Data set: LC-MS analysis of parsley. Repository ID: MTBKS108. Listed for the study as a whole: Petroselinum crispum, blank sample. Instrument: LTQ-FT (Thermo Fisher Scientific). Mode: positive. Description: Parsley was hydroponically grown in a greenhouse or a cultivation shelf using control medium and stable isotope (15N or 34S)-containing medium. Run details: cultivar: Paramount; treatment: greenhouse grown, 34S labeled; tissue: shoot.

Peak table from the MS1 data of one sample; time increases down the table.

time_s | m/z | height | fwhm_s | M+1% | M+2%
2942 | 690.661 | 3.0e4 | 20 | - | -
2942 | 552.534 | 2.9e4 | 22 | - | -
2942 | 526.231 | 2.4e4 | 11 | - | -
2944 | 1361.237 | 6.3e4 | 38 | 68 | 33
2944 | 549.125 | 2.4e4 | 17 | - | -
2946 | 526.216 | 3.9e4 | 33 | - | -
2946 | 736.702 | 2.8e4 | 21 | - | -
2948 | 581.598 | 4.5e4 | 19 | - | -
2948 | 136.237 | 3.9e4 | 22 | - | -
2948 | 480.447 | 2.9e4 | 30 | - | -
2948 | 1105.001 | 2.5e4 | 19 | - | -
2948 | 798.509 | 2.4e4 | 12 | - | -
2948 | 480.459 | 2.2e4 | 19 | - | -
2949 | 526.198 | 4.2e4 | 24 | - | -
2949 | 581.584 | 4.0e4 | 26 | - | -
2949 | 480.441 | 2.9e4 | 26 | - | -
2949 | 552.504 | 2.5e4 | 22 | - | -
2951 | 581.607 | 3.0e4 | 13 | - | -
2951 | 700.211 | 2.6e4 | 13 | 32 | -
2951 | 754.482 | 2.1e4 | 14 | - | -
2954 | 523.349 | 5.6e4 | 13 | 28 | -
2954 | 581.590 | 4.6e4 | 22 | - | -
2954 | 679.256 | 4.6e4 | 19 | 57 | -
2954 | 446.158 | 4.1e4 | 18 | 23 | -
2954 | 650.015 | 4.0e4 | 24 | - | -
2954 | 613.906 | 3.3e4 | 24 | - | -
2954 | 736.674 | 2.9e4 | 26 | - | -
2954 | 552.512 | 2.6e4 | 33 | - | -
2954 | 467.096 | 2.3e4 | 14 | - | -
2954 | 650.023 | 2.1e4 | 17 | - | -
2956 | 474.198 | 4.9e4 | 18 | 23 | -
2956 | 526.204 | 4.2e4 | 17 | - | -
2956 | 724.357 | 3.7e4 | 15 | 51 | -
2956 | 466.265 | 3.6e4 | 15 | - | -
2956 | 690.636 | 3.1e4 | 28 | - | -
2956 | 1381.234 | 3.0e4 | 15 | - | -
2956 | 677.195 | 3.0e4 | 13 | 33 | -
2956 | 480.452 | 2.6e4 | 19 | - | -
2956 | 446.147 | 2.5e4 | 18 | - | -
2956 | 451.122 | 2.4e4 | 19 | - | -
2957 | 874.301 | 1.1e5 | 13 | 43 | 13
2957 | 393.119 | 9.6e4 | 15 | 22 | -
2957 | 464.250 | 4.5e4 | 20 | 25 | -
2957 | 642.220 | 3.3e4 | 19 | 34 | -
2957 | 488.177 | 3.0e4 | 17 | 26 | -
2957 | 526.232 | 2.6e4 | 11 | - | -
2957 | 183.086 | 2.5e4 | 20 | - | -
2957 | 857.275 | 2.3e4 | 11 | - | -
2961 | 651.117 | 2.7e4 | 40 | - | -
2961 | 526.188 | 2.2e4 | 12 | - | -
2963 | 538.359 | 2.4e4 | 9 | 39 | -
2963 | 652.396 | 2.1e4 | 16 | - | -
2964 | 650.004 | 3.8e4 | 26 | - | -
2964 | 594.241 | 2.1e4 | 16 | - | -
2966 | 1283.299 | 2.0e4 | 12 | - | -
2968 | 661.385 | 6.6e4 | 12 | 32 | 7
2970 | 651.137 | 9.5e4 | 58 | 26 | 6
2970 | 581.605 | 3.4e4 | 15 | - | -
2970 | 526.219 | 3.3e4 | 11 | - | -
2970 | 823.232 | 3.0e4 | 13 | - | -
2970 | 650.035 | 2.6e4 | 15 | - | -
2970 | 613.917 | 2.6e4 | 13 | - | -
2970 | 933.269 | 2.1e4 | 11 | - | -
2970 | 682.128 | 2.1e4 | 20 | - | -
2971 | 436.218 | 2.2e4 | 19 | 19 | -
2971 | 596.256 | 2.1e4 | 15 | - | -
2973 | 608.369 | 2.7e4 | 13 | 26 | -
2975 | 677.283 | 4.9e4 | 21 | 41 | -
2977 | 526.202 | 3.4e4 | 20 | - | -
2977 | 1165.292 | 3.0e4 | 14 | 48 | 28
2980 | 1387.309 | 6.5e4 | 31 | - | -
2980 | 650.051 | 2.1e4 | 18 | - | -
2980 | 1381.290 | 2.0e4 | 10 | - | -
2982 | 581.619 | 3.1e4 | 16 | - | -
2982 | 526.227 | 2.7e4 | 16 | - | -
2982 | 425.093 | 2.3e4 | 29 | - | -
2984 | 607.167 | 5.3e4 | 16 | 39 | -
2984 | 584.256 | 3.4e4 | 16 | 33 | -
2984 | 513.161 | 2.6e4 | 18 | 31 | -
2984 | 480.440 | 2.1e4 | 29 | - | -
2986 | 530.188 | 5.2e4 | 20 | 26 | -
2986 | 1388.313 | 4.4e4 | 31 | 44 | 18
2987 | 440.249 | 3.5e4 | 15 | 24 | -
2987 | 476.250 | 2.4e4 | 21 | 31 | -
2987 | 504.281 | 2.3e4 | 11 | 36 | -
2989 | 545.203 | 4.6e4 | 15 | 37 | -
2989 | 510.255 | 2.7e4 | 21 | - | -
2989 | 995.306 | 2.7e4 | 27 | 52 | -
2989 | 654.298 | 2.4e4 | 17 | - | -
2989 | 738.111 | 2.1e4 | 35 | - | -
2993 | 581.590 | 3.2e4 | 25 | - | -
2993 | 650.012 | 2.9e4 | 27 | - | -
2993 | 526.205 | 2.3e4 | 11 | - | -
2995 | 361.722 | 4.5e4 | 11 | 37 | -
2995 | 565.156 | 3.1e4 | 57 | 28 | -
2995 | 1301.311 | 3.0e4 | 40 | 58 | -
2995 | 379.240 | 2.8e4 | 11 | 47 | -
2995 | 705.411 | 2.4e4 | 13 | 36 | -
2995 | 483.135 | 2.3e4 | 11 | - | -
2995 | 654.165 | 2.3e4 | 57 | - | -
2995 | 353.208 | 2.2e4 | 15 | 36 | -
2999 | 504.339 | 3.3e4 | 15 | 27 | -
2999 | 549.292 | 2.2e4 | 14 | 37 | -
2999 | 650.001 | 2.1e4 | 19 | - | -
3000 | 609.349 | 3.1e4 | 17 | 38 | -
3002 | 449.239 | 7.7e4 | 15 | 22 | -
3002 | 464.250 | 4.6e4 | 17 | 21 | 30
3002 | 317.196 | 3.3e4 | 15 | 15 | -
3002 | 914.498 | 2.9e4 | 14 | 47 | -
3002 | 535.109 | 2.6e4 | 25 | - | -
3002 | 183.086 | 2.2e4 | 46 | - | -
3005 | 486.255 | 5.7e4 | 15 | 17 | -
3005 | 652.395 | 2.1e4 | 13 | - | -
3007 | 474.161 | 2.7e4 | 15 | 24 | -
3008 | 462.234 | 9.1e4 | 19 | 22 | -
3008 | 521.333 | 3.2e4 | 17 | 28 | -
3008 | 538.359 | 3.0e4 | 23 | - | -
3010 | 607.167 | 4.1e4 | 13 | 34 | 19
3012 | 553.156 | 3.3e4 | 13 | 25 | -
3014 | 683.386 | 2.8e4 | 17 | 40 | -
3014 | 383.734 | 2.2e4 | 12 | - | -
3016 | 526.219 | 3.0e4 | 6 | - | -
3016 | 650.034 | 2.8e4 | 13 | - | -
3016 | 510.255 | 2.6e4 | 10 | 31 | -
3016 | 480.465 | 2.1e4 | 15 | - | -
3018 | 401.253 | 5.4e4 | 14 | - | -
3018 | 425.093 | 2.5e4 | 20 | - | -
3018 | 613.900 | 2.4e4 | 10 | - | -
3020 | 1169.265 | 8.8e4 | 27 | 66 | 20
3020 | 519.087 | 6.0e4 | 8 | 36 | 12
3020 | 383.735 | 3.8e4 | 10 | 30 | -
3020 | 581.590 | 2.9e4 | 12 | - | -
3020 | 526.203 | 2.9e4 | 8 | - | -
3020 | 500.213 | 2.7e4 | 20 | - | -
3020 | 1199.277 | 2.2e4 | 25 | 72 | 37
3022 | 436.218 | 5.4e4 | 18 | 24 | -
3022 | 440.249 | 2.8e4 | 18 | - | -
3022 | 483.187 | 2.8e4 | 20 | 31 | -
3022 | 613.918 | 2.5e4 | 20 | - | -
3024 | 526.213 | 3.2e4 | 18 | - | -
3024 | 480.459 | 2.4e4 | 21 | - | -
3024 | 736.695 | 2.4e4 | 37 | - | -
3024 | 690.654 | 2.2e4 | 29 | - | -
3024 | 1381.258 | 2.1e4 | 29 | - | -
3026 | 526.195 | 2.5e4 | 16 | - | -
3026 | 1381.227 | 2.1e4 | 33 | - | -
3026 | 103.825 | 2.1e4 | 12 | - | -
3028 | 1285.276 | 4.8e4 | 18 | 62 | 23
3028 | 581.600 | 2.8e4 | 10 | - | -
3028 | 526.227 | 2.4e4 | 16 | - | -
3028 | 183.086 | 2.1e4 | 41 | - | -
3030 | 459.223 | 4.1e4 | 20 | 29 | -
3034 | 594.183 | 3.1e4 | 22 | 25 | -
3037 | 548.365 | 5.1e4 | 16 | 27 | -
3037 | 534.219 | 3.4e4 | 14 | 23 | -
3037 | 559.145 | 3.3e4 | 24 | 33 | -
3039 | 650.033 | 2.1e4 | 12 | - | -
3041 | 476.177 | 4.5e4 | 16 | 25 | -
3041 | 707.219 | 2.9e4 | 14 | 43 | -
3041 | 425.093 | 2.1e4 | 21 | - | -
3043 | 711.193 | 9.5e4 | 14 | 31 | 11
3043 | 572.256 | 6.6e4 | 16 | 26 | -
3043 | 828.500 | 5.7e4 | 14 | 36 | 11
3043 | 423.266 | 5.0e4 | 14 | 41 | -
3043 | 763.245 | 3.1e4 | 12 | 36 | -
3043 | 405.748 | 3.0e4 | 12 | 31 | -
3046 | 565.156 | 2.6e4 | 201 | - | -
3049 | 462.234 | 8.2e4 | 22 | 22 | -
3051 | 464.249 | 3.1e4 | 14 | 20 | -
3053 | 442.265 | 3.5e4 | 17 | - | -
3055 | 1038.225 | 3.3e4 | 15 | 38 | -
3057 | 525.197 | 5.2e4 | 14 | - | -
3059 | 549.094 | 2.5e4 | 33 | 57 | -
3059 | 1285.311 | 2.1e4 | 12 | 72 | 22
3061 | 454.265 | 2.7e4 | 14 | 22 | -
3061 | 501.146 | 2.1e4 | 16 | 20 | -
3063 | 654.298 | 7.8e4 | 16 | 35 | 6
3063 | 1199.276 | 4.2e4 | 39 | - | -
3063 | 483.135 | 3.3e4 | 16 | 24 | -
3063 | 650.041 | 2.3e4 | 14 | - | -
3065 | 445.280 | 3.8e4 | 12 | 28 | -
3065 | 763.245 | 2.6e4 | 16 | - | -
3065 | 581.608 | 2.2e4 | 10 | - | -
3067 | 696.215 | 9.0e4 | 18 | 31 | 8
3067 | 693.278 | 3.1e4 | 16 | 46 | -
3071 | 818.215 | 9.5e4 | 15 | 39 | 12
3071 | 592.391 | 6.2e4 | 18 | 30 | -
3071 | 693.167 | 3.5e4 | 17 | 35 | -
3071 | 526.209 | 2.5e4 | 14 | - | -
3071 | 581.597 | 2.4e4 | 14 | - | -
3071 | 650.020 | 2.3e4 | 34 | - | -
3071 | 670.366 | 2.2e4 | 12 | - | -
3073 | 632.292 | 2.4e4 | 15 | 26 | -
3073 | 565.120 | 2.4e4 | 31 | 36 | -
3077 | 596.256 | 5.2e4 | 21 | 24 | -
3079 | 1098.247 | 8.9e4 | 31 | 35 | 10
3079 | 468.213 | 2.5e4 | 19 | 29 | -
3079 | 1200.280 | 2.3e4 | 41 | - | -
3080 | 442.265 | 3.6e4 | 13 | 23 | -
3086 | 779.204 | 9.9e4 | 16 | 30 | 7
3086 | 593.208 | 8.5e4 | 16 | 24 | 6
3086 | 575.197 | 2.7e4 | 16 | 24 | -
3086 | 581.600 | 2.3e4 | 14 | - | -
3088 | 696.214 | 7.0e4 | 18 | 36 | 11
3088 | 611.219 | 3.5e4 | 16 | 33 | -
3088 | 526.198 | 2.2e4 | 40 | - | -
3091 | 798.453 | 2.1e4 | 14 | 35 | -
3093 | 851.261 | 3.0e4 | 16 | 43 | 16
3093 | 995.304 | 2.3e4 | 33 | 53 | -
3099 | 425.144 | 6.1e4 | 18 | - | -
3099 | 443.155 | 5.3e4 | 18 | 21 | -
3099 | 588.276 | 2.1e4 | 16 | 28 | -
3099 | 407.134 | 2.1e4 | 16 | 23 | -
3101 | 476.176 | 6.6e4 | 18 | 21 | -
3101 | 618.240 | 3.9e4 | 20 | 28 | -
3102 | 636.417 | 5.6e4 | 16 | 30 | -
3109 | 695.293 | 2.1e4 | 18 | 39 | -
3111 | 592.391 | 3.5e4 | 28 | 26 | -
3113 | 693.277 | 2.1e4 | 20 | 42 | -
3115 | 666.240 | 3.5e4 | 16 | 28 | -
3117 | 631.203 | 8.7e4 | 16 | 31 | 7
3119 | 512.271 | 3.0e4 | 16 | - | -
3119 | 581.576 | 2.2e4 | 18 | - | -
3121 | 914.497 | 6.0e4 | 20 | 47 | 12
3121 | 581.566 | 2.1e4 | 10 | - | -
3123 | 1299.330 | 2.7e4 | 14 | 69 | -
3123 | 1357.372 | 2.2e4 | 12 | 65 | -
3125 | 581.589 | 2.4e4 | 18 | - | -
3125 | 526.203 | 2.1e4 | 16 | - | -
3127 | 890.498 | 2.7e4 | 12 | 32 | -
3127 | 596.256 | 2.5e4 | 18 | 21 | -
3127 | 183.086 | 2.1e4 | 58 | - | -
3131 | 671.162 | 2.6e4 | 12 | 36 | -
3133 | 680.444 | 3.9e4 | 16 | 29 | -
3133 | 1045.248 | 2.2e4 | 14 | 57 | 24
3139 | 636.417 | 5.1e4 | 27 | 24 | -
3145 | 837.283 | 2.2e4 | 15 | 38 | -
3145 | 449.239 | 2.1e4 | 17 | 20 | -
3150 | 1077.252 | 3.4e4 | 21 | 60 | 26
3150 | 559.145 | 3.2e4 | 23 | 29 | -
3150 | 902.273 | 2.8e4 | 28 | 51 | 16
3152 | 821.229 | 3.5e4 | 15 | 46 | 20
3154 | 531.254 | 5.1e4 | 15 | 27 | -
3154 | 529.258 | 3.4e4 | 12 | 23 | -
3156 | 665.172 | 4.6e4 | 15 | 32 | -
3156 | 446.166 | 2.5e4 | 17 | 25 | -
3158 | 637.177 | 4.4e4 | 15 | 25 | -
3162 | 793.219 | 7.6e4 | 15 | 37 | 10
3164 | 680.443 | 4.9e4 | 24 | 31 | -
3164 | 540.208 | 2.9e4 | 15 | 18 | -
3169 | 641.150 | 5.7e4 | 15 | 34 | -
3171 | 781.219 | 5.7e4 | 18 | 40 | 7
3173 | 533.195 | 6.4e4 | 15 | 25 | -
3175 | 723.177 | 4.3e4 | 20 | 36 | 9
3177 | 1099.350 | 2.2e4 | 38 | 202 | -
3180 | 849.245 | 1.1e5 | 18 | 39 | 11
3180 | 637.177 | 9.5e4 | 16 | 28 | 5
3182 | 1099.600 | 3.3e4 | 45 | 162 | -
3182 | 503.249 | 2.0e4 | 18 | 26 | -
3187 | 783.235 | 4.2e4 | 16 | 39 | -
3189 | 724.469 | 3.3e4 | 22 | 43 | -
3191 | 444.150 | 7.2e4 | 18 | 21 | -
3191 | 605.114 | 2.8e4 | 33 | 37 | 7
3193 | 865.349 | 2.3e4 | 33 | 41 | 12
3195 | 633.256 | 3.2e4 | 38 | 31 | -
3198 | 451.290 | 4.3e4 | 17 | 22 | -
3198 | 468.317 | 3.2e4 | 17 | 29 | -
3204 | 794.344 | 2.1e4 | 16 | 28 | -
3206 | 851.261 | 3.0e4 | 18 | 50 | 11
3209 | 393.264 | 2.0e4 | 16 | 36 | -
3224 | 442.265 | 5.1e4 | 15 | 19 | -
3226 | 479.155 | 3.4e4 | 17 | 25 | -
3231 | 415.278 | 2.7e4 | 20 | 35 | -
3233 | 556.203 | 3.5e4 | 15 | 22 | -
3235 | 834.319 | 2.7e4 | 15 | 47 | 18
3235 | 183.086 | 2.1e4 | 42 | 13 | -
3239 | 865.349 | 5.5e4 | 20 | 47 | 12
3239 | 805.219 | 4.9e4 | 17 | 37 | -
3239 | 997.428 | 2.1e4 | 33 | 64 | -
3244 | 619.277 | 3.0e4 | 22 | 38 | -
3244 | 879.292 | 3.0e4 | 20 | 40 | 15
3246 | 672.193 | 7.9e4 | 15 | 37 | 6
3246 | 797.193 | 5.0e4 | 17 | 47 | 10
3246 | 437.291 | 2.6e4 | 20 | 41 | -
3248 | 183.086 | 2.3e4 | 39 | - | -
3252 | 807.204 | 5.8e4 | 17 | 40 | 10
3255 | 1233.353 | 2.1e4 | 17 | 60 | 28
3257 | 595.145 | 7.7e4 | 15 | 26 | 4
3257 | 707.183 | 2.6e4 | 15 | 42 | 11
3259 | 598.271 | 4.5e4 | 15 | 26 | -
3261 | 635.197 | 1.0e5 | 15 | 29 | 6
3261 | 995.376 | 2.4e4 | 13 | 53 | 17
3261 | 763.209 | 2.2e4 | 17 | 46 | -
3263 | 459.304 | 2.3e4 | 18 | 44 | -
3268 | 801.224 | 3.7e4 | 31 | 47 | 12
3272 | 665.171 | 2.9e4 | 15 | 30 | -
3277 | 550.323 | 4.7e4 | 15 | 33 | -
3279 | 602.292 | 2.4e4 | 13 | 31 | -
3281 | 526.229 | 9.9e4 | 17 | 21 | 5
3281 | 509.202 | 6.5e4 | 17 | 27 | -
3283 | 951.350 | 5.1e4 | 35 | 44 | 10
3289 | 685.177 | 8.6e4 | 17 | 34 | 9
3292 | 309.097 | 1.0e5 | 20 | 15 | -
3292 | 537.291 | 5.3e4 | 15 | 22 | -
3292 | 554.317 | 5.2e4 | 15 | 26 | -
3294 | 837.246 | 3.4e4 | 15 | 38 | 13
3298 | 1083.428 | 1.1e5 | 31 | 56 | 20
3303 | 619.276 | 6.1e4 | 17 | 38 | 7
3311 | 563.139 | 6.4e4 | 15 | 23 | -
3316 | 391.284 | 2.1e4 | 268 | 22 | -
3318 | 808.238 | 2.3e4 | 18 | 23 | -
3318 | 183.086 | 2.1e4 | 46 | - | -
3320 | 1005.267 | 3.6e4 | 17 | 55 | 16
3329 | 797.194 | 2.4e4 | 15 | 41 | -
3333 | 747.251 | 9.2e4 | 15 | 35 | 10
3333 | 471.150 | 7.9e4 | 21 | 19 | -
3333 | 634.195 | 2.7e4 | 21 | 39 | 7
3337 | 1192.356 | 1.1e5 | 17 | 62 | 24
3337 | 1175.328 | 1.1e5 | 17 | 63 | 24
3337 | 1011.280 | 4.2e4 | 15 | 47 | 13
3337 | 560.135 | 3.0e4 | 25 | - | -
3337 | 581.579 | 2.6e4 | 15 | - | -
3337 | 526.194 | 2.5e4 | 11 | - | -
3337 | 650.002 | 2.4e4 | 15 | - | -
3337 | 847.232 | 2.4e4 | 17 | 33 | -
3339 | 953.238 | 4.9e4 | 19 | 52 | 18
3339 | 654.092 | 3.2e4 | 29 | 30 | -
3339 | 526.175 | 2.2e4 | 25 | - | -
3339 | 581.561 | 2.1e4 | 44 | - | -
3339 | 183.086 | 2.1e4 | 36 | - | -
3341 | 413.108 | 1.1e5 | 23 | 17 | -
3341 | 789.190 | 4.9e4 | 19 | 47 | 11
3341 | 561.161 | 3.4e4 | 25 | - | -
3344 | 597.102 | 3.7e4 | 25 | 27 | -
3344 | 581.128 | 3.2e4 | 25 | 30 | -
3346 | 581.549 | 2.4e4 | 15 | - | -
3348 | 586.105 | 2.2e4 | 21 | 24 | -
3350 | 578.187 | 3.4e4 | 21 | - | -
3354 | 1048.311 | 3.3e4 | 19 | 58 | 21
3360 | 821.250 | 3.7e4 | 15 | 47 | 13
3360 | 418.207 | 3.7e4 | 17 | 17 | -
3367 | 1169.429 | 1.0e5 | 15 | 57 | 20
3369 | 831.236 | 3.9e4 | 18 | 44 | 13
3371 | 1105.286 | 2.2e4 | 20 | 49 | -
3376 | 749.267 | 2.1e4 | 13 | 49 | -
3380 | 581.586 | 4.0e4 | 15 | - | -
3380 | 526.197 | 3.8e4 | 11 | - | -
3380 | 613.898 | 2.8e4 | 23 | - | -
3382 | 644.148 | 5.0e4 | 21 | 79 | -
3382 | 1250.318 | 4.7e4 | 19 | 68 | 30
3382 | 581.563 | 3.8e4 | 13 | - | -
3382 | 395.097 | 3.7e4 | 7 | - | -
3382 | 613.868 | 3.1e4 | 13 | - | -
3382 | 952.240 | 2.2e4 | 17 | 116 | -
3382 | 635.180 | 2.2e4 | 21 | - | -
3384 | 655.144 | 6.3e4 | 25 | - | -
3384 | 271.081 | 5.2e4 | 19 | - | -
3384 | 391.285 | 2.2e4 | 63 | - | -
3384 | 944.254 | 2.2e4 | 17 | 72 | -
3384 | 1357.411 | 2.0e4 | 17 | - | -
3386 | 494.167 | 6.7e4 | 17 | - | -
3386 | 639.170 | 5.8e4 | 27 | - | -
3386 | 636.162 | 4.3e4 | 21 | 51 | -
3386 | 581.542 | 3.9e4 | 17 | - | -
3386 | 634.232 | 3.4e4 | 23 | 27 | -
3386 | 1337.384 | 2.8e4 | 14 | 78 | -
3389 | 678.308 | 6.6e4 | 14 | 36 | -
3389 | 923.286 | 5.7e4 | 17 | 64 | -
3389 | 471.141 | 5.6e4 | 22 | 30 | -
3389 | 649.995 | 5.0e4 | 8 | - | -
3389 | 1233.294 | 4.8e4 | 17 | 67 | 22
3389 | 662.246 | 3.4e4 | 21 | 28 | -
3389 | 453.124 | 2.6e4 | 17 | - | -
3389 | 723.217 | 2.4e4 | 10 | - | -
3389 | 761.231 | 2.3e4 | 16 | - | -
3389 | 741.226 | 2.2e4 | 15 | 33 | -
3389 | 599.177 | 2.1e4 | 20 | - | -
3391 | 1106.356 | 5.8e4 | 14 | 58 | 21
3391 | 307.103 | 2.8e4 | 16 | - | -
3394 | 649.985 | 5.1e4 | 24 | - | -
3394 | 634.178 | 2.6e4 | 20 | - | -
3394 | 441.994 | 2.5e4 | 26 | - | -
3394 | 491.175 | 2.5e4 | 24 | - | -
3394 | 617.153 | 2.5e4 | 22 | - | -
3394 | 847.195 | 2.4e4 | 14 | - | -
3394 | 683.183 | 2.3e4 | 10 | - | -
3394 | 1227.717 | 2.1e4 | 16 | - | -
3394 | 829.221 | 2.0e4 | 14 | - | -
3396 | 865.242 | 6.1e4 | 14 | 50 | -
3396 | 526.179 | 5.5e4 | 28 | - | -
3396 | 736.643 | 4.0e4 | 32 | - | -
3396 | 480.427 | 3.7e4 | 19 | - | -
3396 | 552.489 | 3.3e4 | 19 | - | -
3396 | 479.156 | 3.2e4 | 17 | - | -
3396 | 1241.323 | 2.9e4 | 12 | - | -
3396 | 453.120 | 2.7e4 | 26 | - | -
3396 | 615.127 | 2.2e4 | 8 | - | -
3398 | 1048.312 | 9.1e4 | 17 | 47 | 19
3398 | 581.554 | 4.0e4 | 10 | - | -
3398 | 526.171 | 3.9e4 | 14 | - | -
